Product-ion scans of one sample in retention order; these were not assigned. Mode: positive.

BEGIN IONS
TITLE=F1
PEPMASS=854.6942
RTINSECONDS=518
184.074 100
204.085 13
273.200 12
304.236 11
311.266 12
384.375 11
457.288 14
485.243 11
575.516 11
577.502 19
584.992 11
651.643 11
851.516 15
854.694 21
END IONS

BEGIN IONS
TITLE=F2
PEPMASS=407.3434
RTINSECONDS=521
109.106 17
126.966 13
143.098 13
149.017 13
176.149 15
182.082 16
184.076 99
190.012 14
239.257 13
264.270 18
282.229 17
388.470 13
393.253 14
407.340 100
END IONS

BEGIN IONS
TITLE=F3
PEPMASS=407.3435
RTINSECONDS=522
72.027 6
104.110 7
123.010 7
165.023 6
165.095 7
172.992 6
184.072 18
251.179 6
264.268 14
323.193 8
347.288 7
359.197 6
369.789 6
407.342 100
END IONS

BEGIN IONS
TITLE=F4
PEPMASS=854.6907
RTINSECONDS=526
107.109 14
164.011 13
184.074 100
185.082 12
283.018 18
394.350 15
467.525 15
479.328 13
497.342 14
605.511 15
648.622 15
794.596 27
795.609 21
854.681 23
END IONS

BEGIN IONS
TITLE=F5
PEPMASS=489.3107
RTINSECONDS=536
136.074 7
137.131 7
203.122 10
206.108 7
227.135 7
242.277 9
251.051 9
274.094 8
395.412 8
401.989 7
427.260 9
445.253 6
487.299 8
489.313 100
END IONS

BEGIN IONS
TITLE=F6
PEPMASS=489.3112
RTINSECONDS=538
115.076 11
143.076 10
146.059 12
182.122 9
195.001 10
227.054 9
230.252 14
231.127 13
248.097 13
310.792 9
369.330 12
376.273 10
487.372 12
489.314 100
END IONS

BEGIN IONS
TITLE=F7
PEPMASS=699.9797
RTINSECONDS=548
117.093 27
175.135 15
184.074 100
187.124 12
242.285 10
245.169 12
302.203 10
364.265 14
459.268 10
561.520 13
683.547 13
688.502 12
696.644 10
696.994 10
END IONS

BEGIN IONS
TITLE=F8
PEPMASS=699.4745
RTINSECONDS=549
98.985 8
117.094 8
175.131 8
184.075 100
186.124 10
221.135 7
256.162 9
317.730 8
339.287 14
340.299 7
385.248 8
389.207 9
488.337 8
657.976 10
END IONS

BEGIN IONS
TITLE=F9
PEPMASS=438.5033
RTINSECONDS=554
87.049 12
98.097 10
159.119 10
195.095 9
197.077 12
202.104 10
214.258 11
224.098 10
237.772 9
241.980 14
351.847 9
381.334 12
398.367 9
438.503 100
END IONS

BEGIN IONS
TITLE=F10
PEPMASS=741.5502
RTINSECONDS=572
137.098 12
164.013 26
184.075 36
189.117 13
263.248 13
267.270 16
558.482 26
599.487 16
601.515 56
603.536 100
604.539 53
682.488 14
683.473 21
741.554 18
END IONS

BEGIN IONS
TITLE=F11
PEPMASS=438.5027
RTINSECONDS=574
86.098 9
132.105 24
156.092 12
187.227 13
193.121 9
198.167 13
209.084 10
214.252 11
219.268 10
239.036 10
242.286 12
243.175 11
322.189 10
438.505 100
END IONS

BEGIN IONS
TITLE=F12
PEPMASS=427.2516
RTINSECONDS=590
164.987 82
179.003 100
180.982 37
194.999 62
195.996 17
197.014 18
198.993 25
210.993 32
213.006 17
214.985 29
229.999 18
247.067 27
265.074 27
427.255 24
END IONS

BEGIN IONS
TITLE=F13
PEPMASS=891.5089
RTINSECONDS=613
233.172 6
241.109 6
272.094 6
291.271 7
341.304 7
342.775 8
361.280 7
439.411 7
665.534 6
681.210 10
727.476 6
727.529 7
836.690 7
891.508 100
END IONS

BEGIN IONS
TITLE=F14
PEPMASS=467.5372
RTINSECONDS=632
85.030 6
97.107 8
193.840 7
203.106 8
227.242 8
242.284 24
254.279 6
270.318 9
322.350 7
326.304 14
331.960 6
340.082 6
427.079 6
467.538 100
END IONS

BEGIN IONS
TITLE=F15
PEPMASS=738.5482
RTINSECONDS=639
184.075 42
184.891 3
185.080 5
201.141 3
219.174 4
306.333 3
480.504 3
599.505 3
600.505 3
681.444 4
697.465 3
735.441 9
736.456 11
738.547 100
END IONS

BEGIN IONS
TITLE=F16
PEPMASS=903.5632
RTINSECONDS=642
103.042 5
198.080 5
203.131 12
305.982 7
488.146 5
627.474 4
662.460 5
738.545 7
738.653 7
756.518 5
815.044 5
833.730 5
882.588 5
903.566 100
END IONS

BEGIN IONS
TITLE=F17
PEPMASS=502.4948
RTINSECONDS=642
81.069 62
203.173 62
207.111 45
211.800 48
241.097 51
268.293 41
291.236 40
375.884 49
399.236 53
401.308 46
448.299 45
457.278 68
458.280 45
500.519 100
END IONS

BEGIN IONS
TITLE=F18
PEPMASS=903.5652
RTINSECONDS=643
184.069 3
190.094 3
399.287 3
427.325 3
464.204 3
619.524 3
674.605 3
725.567 3
738.542 4
815.044 3
817.504 3
848.512 3
865.428 3
903.566 100
END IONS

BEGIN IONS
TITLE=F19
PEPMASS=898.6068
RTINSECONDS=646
87.045 97
228.157 59
255.164 62
413.305 64
423.316 50
556.388 59
603.541 52
626.439 100
654.436 59
725.583 52
853.602 65
854.573 65
855.597 62
896.258 51
END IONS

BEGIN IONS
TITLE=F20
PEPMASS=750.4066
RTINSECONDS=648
146.984 10
184.074 18
266.255 11
628.808 10
709.201 12
709.254 10
709.379 100
710.244 12
710.383 61
711.376 83
711.472 15
712.391 44
748.496 11
750.411 11
END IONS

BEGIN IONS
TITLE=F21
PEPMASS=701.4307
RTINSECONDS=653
101.064 6
104.110 5
184.074 100
185.075 10
221.132 5
242.287 6
264.268 28
265.269 12
282.286 4
364.267 5
641.595 5
682.554 6
698.943 9
701.431 87
END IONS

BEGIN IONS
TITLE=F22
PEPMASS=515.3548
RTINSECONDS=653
113.105 14
213.113 12
256.273 15
270.309 11
275.709 13
279.179 11
318.820 14
319.807 13
330.806 12
361.268 12
399.347 12
409.803 11
513.411 21
515.359 100
END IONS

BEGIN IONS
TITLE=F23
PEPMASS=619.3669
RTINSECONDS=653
160.169 23
237.110 21
239.159 38
254.247 22
264.272 53
274.927 19
362.320 24
383.114 20
508.541 19
558.017 39
616.520 21
616.567 36
617.377 23
619.368 100
END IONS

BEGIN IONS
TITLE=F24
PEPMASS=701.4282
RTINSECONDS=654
125.001 8
152.117 5
184.074 100
252.266 7
253.272 5
264.270 28
265.273 6
282.281 5
503.505 5
514.957 5
520.499 7
641.507 5
698.942 5
701.430 61
END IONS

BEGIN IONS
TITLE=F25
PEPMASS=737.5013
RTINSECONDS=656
137.075 14
151.121 12
164.011 12
183.956 12
184.074 100
368.891 11
453.476 12
617.495 12
662.496 12
697.488 13
733.471 19
733.988 12
734.554 23
735.456 51
END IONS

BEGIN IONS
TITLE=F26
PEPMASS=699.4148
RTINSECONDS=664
50.900 8
89.066 8
93.066 9
184.074 55
244.172 7
262.220 8
281.185 7
336.306 8
433.264 7
490.499 7
515.310 7
632.498 10
697.645 7
699.417 100
END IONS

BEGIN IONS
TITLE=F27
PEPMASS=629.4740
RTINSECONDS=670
132.099 13
169.162 15
189.111 13
212.994 12
213.243 14
313.313 12
314.275 19
322.361 15
339.236 12
371.216 13
446.445 14
626.901 15
627.448 13
629.476 100
END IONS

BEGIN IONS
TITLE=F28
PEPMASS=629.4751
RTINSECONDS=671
131.039 13
301.216 11
318.216 19
326.281 11
346.276 13
409.340 11
504.300 15
525.284 13
527.373 16
585.401 15
605.497 13
626.424 11
626.506 11
629.476 100
END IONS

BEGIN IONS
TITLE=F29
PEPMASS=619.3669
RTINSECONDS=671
207.206 24
252.269 18
264.270 52
280.223 18
282.280 25
391.997 19
466.361 17
539.994 18
559.050 19
573.359 25
616.580 32
617.454 26
617.535 31
619.368 100
END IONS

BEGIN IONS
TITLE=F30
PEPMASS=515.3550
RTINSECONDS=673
124.091 18
147.014 18
167.180 19
236.752 17
245.262 16
262.851 17
315.816 15
329.242 15
348.380 20
364.786 16
388.395 16
408.776 16
513.401 19
515.354 100
END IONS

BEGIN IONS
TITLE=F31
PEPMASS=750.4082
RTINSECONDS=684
157.122 19
175.137 16
180.080 17
200.122 15
441.201 18
690.537 15
705.499 16
708.660 18
709.374 100
710.375 34
711.379 72
713.360 15
747.501 50
747.591 15
END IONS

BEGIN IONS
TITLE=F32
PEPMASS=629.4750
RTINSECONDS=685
93.074 14
147.117 12
233.154 12
255.161 14
313.280 15
317.208 35
318.213 19
319.222 16
346.239 15
373.235 17
433.309 13
488.357 14
627.354 14
629.475 100
END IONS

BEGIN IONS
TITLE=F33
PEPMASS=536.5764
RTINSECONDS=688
96.081 13
171.148 7
221.084 8
242.837 7
262.254 18
265.265 8
270.316 7
282.280 45
284.287 21
299.060 12
301.064 9
453.782 8
534.595 8
536.576 100
END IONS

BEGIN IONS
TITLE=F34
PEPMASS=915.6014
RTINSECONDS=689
133.069 14
231.172 14
257.136 13
318.113 19
328.294 21
349.256 15
417.231 13
503.317 14
645.342 18
725.358 15
751.479 14
875.050 14
890.891 14
915.598 100
END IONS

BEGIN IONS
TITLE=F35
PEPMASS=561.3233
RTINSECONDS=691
96.087 15
147.065 14
262.252 12
270.256 13
282.277 19
283.268 13
458.275 16
478.522 14
500.258 16
541.503 13
558.483 14
559.382 73
559.518 67
561.322 100
END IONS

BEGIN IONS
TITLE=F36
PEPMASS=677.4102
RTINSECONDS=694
87.043 12
179.055 16
200.975 15
218.912 15
266.278 14
292.306 13
308.187 12
309.273 15
408.335 15
525.284 13
559.416 13
671.650 12
674.658 13
677.404 100
END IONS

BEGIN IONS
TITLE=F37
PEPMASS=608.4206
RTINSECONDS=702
87.049 7
157.125 6
158.964 7
174.888 6
268.997 7
273.203 6
310.325 7
423.022 7
446.273 6
520.598 7
591.488 6
605.423 10
606.544 9
608.419 100
END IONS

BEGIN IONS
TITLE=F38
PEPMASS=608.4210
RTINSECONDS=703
125.080 2
153.127 2
312.332 2
339.658 2
350.305 2
358.964 2
401.157 2
598.143 2
600.892 2
605.403 2
606.280 2
606.375 3
606.468 2
608.423 100
END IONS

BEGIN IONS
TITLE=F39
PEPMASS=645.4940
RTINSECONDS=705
213.113 6
216.925 7
217.928 8
229.197 6
254.149 9
364.305 7
371.231 7
372.174 7
373.049 7
477.359 7
577.494 7
585.483 7
608.419 100
627.031 7
END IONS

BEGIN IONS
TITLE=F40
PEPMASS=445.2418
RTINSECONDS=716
173.042 21
189.043 26
223.096 20
341.192 55
342.193 21
359.683 28
390.278 23
399.233 100
400.234 37
417.292 26
432.179 23
442.372 28
443.335 31
445.239 96
END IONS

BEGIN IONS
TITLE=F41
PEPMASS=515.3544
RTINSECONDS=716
122.071 16
155.068 11
167.900 16
256.266 21
283.267 12
428.797 14
442.200 15
455.207 13
468.385 11
470.301 13
492.248 11
512.513 18
513.392 14
515.352 100
END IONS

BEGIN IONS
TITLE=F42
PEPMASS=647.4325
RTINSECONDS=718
133.097 16
164.097 19
208.886 19
244.171 26
245.232 18
322.208 19
522.604 17
576.493 21
591.404 22
644.401 34
644.548 21
645.542 20
645.625 26
647.432 100
END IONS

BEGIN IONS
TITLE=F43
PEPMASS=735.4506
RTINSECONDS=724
87.051 18
117.095 16
118.848 15
140.899 15
166.066 16
184.075 100
224.875 16
286.311 18
493.328 15
526.285 17
588.573 15
597.494 18
619.527 25
735.453 48
END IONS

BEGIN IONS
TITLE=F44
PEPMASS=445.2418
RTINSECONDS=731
140.963 13
234.028 17
243.948 11
279.079 11
341.192 16
357.184 14
358.203 11
376.084 12
398.235 12
399.240 39
400.239 16
442.338 13
443.317 14
445.242 100
END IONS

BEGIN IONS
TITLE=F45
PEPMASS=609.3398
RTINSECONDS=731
87.043 21
109.103 16
230.913 17
324.326 18
337.232 17
359.053 20
359.185 20
381.015 19
491.274 17
543.466 19
565.573 15
566.458 16
607.422 23
609.337 100
END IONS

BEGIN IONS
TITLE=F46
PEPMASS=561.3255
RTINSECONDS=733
192.097 11
263.128 10
270.303 11
282.289 10
299.314 10
310.308 11
314.277 11
399.244 10
431.447 11
515.317 29
516.317 13
559.378 95
559.514 63
561.325 100
END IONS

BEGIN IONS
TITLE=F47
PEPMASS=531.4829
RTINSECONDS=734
97.124 13
104.949 11
182.970 14
256.266 16
298.963 15
404.810 16
420.236 15
431.430 14
503.159 12
513.535 13
517.344 13
529.394 12
529.559 13
531.481 100
END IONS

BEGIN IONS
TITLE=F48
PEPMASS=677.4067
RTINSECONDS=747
90.976 14
131.048 14
265.271 15
288.000 13
301.062 16
336.187 13
489.492 14
526.836 14
607.378 15
613.484 25
621.544 15
638.578 13
642.593 13
677.403 100
END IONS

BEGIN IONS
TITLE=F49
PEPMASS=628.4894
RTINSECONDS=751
274.200 10
293.266 9
319.225 9
341.301 14
357.065 10
364.279 11
418.960 10
425.270 12
471.415 10
522.610 12
560.502 100
560.777 10
561.503 35
570.512 10
END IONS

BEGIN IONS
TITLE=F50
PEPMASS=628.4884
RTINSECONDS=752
87.045 9
162.059 9
230.134 6
265.193 8
285.300 6
321.251 6
373.033 6
405.215 6
489.997 6
560.499 100
561.507 32
562.519 14
625.528 6
625.612 6
END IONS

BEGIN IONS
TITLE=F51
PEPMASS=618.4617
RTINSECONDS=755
227.033 23
252.147 21
259.124 21
291.234 22
330.182 20
355.422 23
380.276 21
413.971 22
549.355 21
560.505 100
561.510 49
562.508 36
573.436 25
615.577 36
END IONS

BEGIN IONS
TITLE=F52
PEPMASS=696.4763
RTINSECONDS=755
161.109 9
186.149 9
283.286 9
311.293 8
352.990 8
377.262 8
531.367 10
560.499 100
560.572 14
561.510 34
561.658 8
562.502 8
573.498 9
632.560 8
END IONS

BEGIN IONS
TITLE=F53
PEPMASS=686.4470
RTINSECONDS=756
259.280 8
417.282 6
426.977 8
492.311 7
559.442 7
560.504 100
560.613 8
561.509 14
563.780 6
644.979 6
680.475 7
684.557 6
684.663 7
686.445 16
END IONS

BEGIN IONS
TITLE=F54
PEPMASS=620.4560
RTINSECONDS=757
80.974 13
259.232 13
263.158 18
282.280 13
333.303 15
537.341 13
560.505 100
561.514 42
562.523 17
567.297 16
616.949 15
617.599 13
617.917 15
618.605 18
END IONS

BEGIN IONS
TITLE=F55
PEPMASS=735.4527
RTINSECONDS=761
90.976 13
107.086 11
125.071 14
184.074 100
213.112 12
233.176 13
242.289 21
331.192 11
339.290 12
523.594 12
560.495 36
692.429 12
733.550 17
735.450 48
END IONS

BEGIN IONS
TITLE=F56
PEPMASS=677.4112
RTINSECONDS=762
87.042 13
177.121 14
271.238 14
309.333 16
349.238 19
387.217 13
415.241 14
501.509 14
552.358 18
560.501 29
561.504 28
562.496 15
674.653 13
677.409 100
END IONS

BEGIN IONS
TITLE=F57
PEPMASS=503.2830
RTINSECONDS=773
169.080 12
241.102 11
278.209 11
301.178 9
348.358 9
368.990 12
399.237 13
407.351 11
457.271 12
458.278 8
500.196 8
501.345 13
501.513 10
503.279 100
END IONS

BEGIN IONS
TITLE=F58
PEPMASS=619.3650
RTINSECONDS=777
87.045 15
117.072 11
244.053 14
263.238 12
264.268 12
327.333 13
340.284 11
412.273 15
449.192 11
574.362 11
594.395 12
614.032 11
617.390 12
619.369 100
END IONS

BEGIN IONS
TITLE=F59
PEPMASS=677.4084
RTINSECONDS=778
439.203 12
495.267 84
496.270 21
551.329 100
552.331 22
607.391 94
608.393 18
663.455 43
664.455 11
677.408 6
END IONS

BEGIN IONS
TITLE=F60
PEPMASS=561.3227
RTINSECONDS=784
107.973 17
123.118 12
169.137 11
178.981 11
208.894 12
269.248 13
284.223 11
515.313 20
558.237 10
558.525 12
559.380 100
559.466 11
559.517 50
561.324 37
END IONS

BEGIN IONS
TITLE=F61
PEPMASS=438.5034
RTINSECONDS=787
85.105 8
172.104 9
176.075 7
186.225 12
200.198 10
214.252 7
230.188 10
261.049 8
273.117 7
284.294 8
349.152 7
418.374 7
436.380 7
438.505 100
END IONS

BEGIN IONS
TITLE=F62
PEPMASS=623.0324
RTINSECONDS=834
125.995 25
157.047 24
160.031 21
245.944 23
287.948 22
290.932 21
312.933 22
393.967 47
407.820 21
415.976 31
455.983 40
477.989 59
540.005 95
623.034 100
END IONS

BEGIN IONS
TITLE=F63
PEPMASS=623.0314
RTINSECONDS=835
246.918 13
290.938 13
332.945 13
333.944 13
352.097 15
353.979 14
393.974 17
413.975 17
414.953 15
455.991 20
477.993 18
540.003 76
558.022 22
623.032 100
END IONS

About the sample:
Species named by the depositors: Homo sapiens
Acquired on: maXis
Preparation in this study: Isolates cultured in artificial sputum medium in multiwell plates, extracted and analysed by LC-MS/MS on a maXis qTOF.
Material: culture
Medium: artificial sputum medium
Study: CF Strains ASM Media
MassIVE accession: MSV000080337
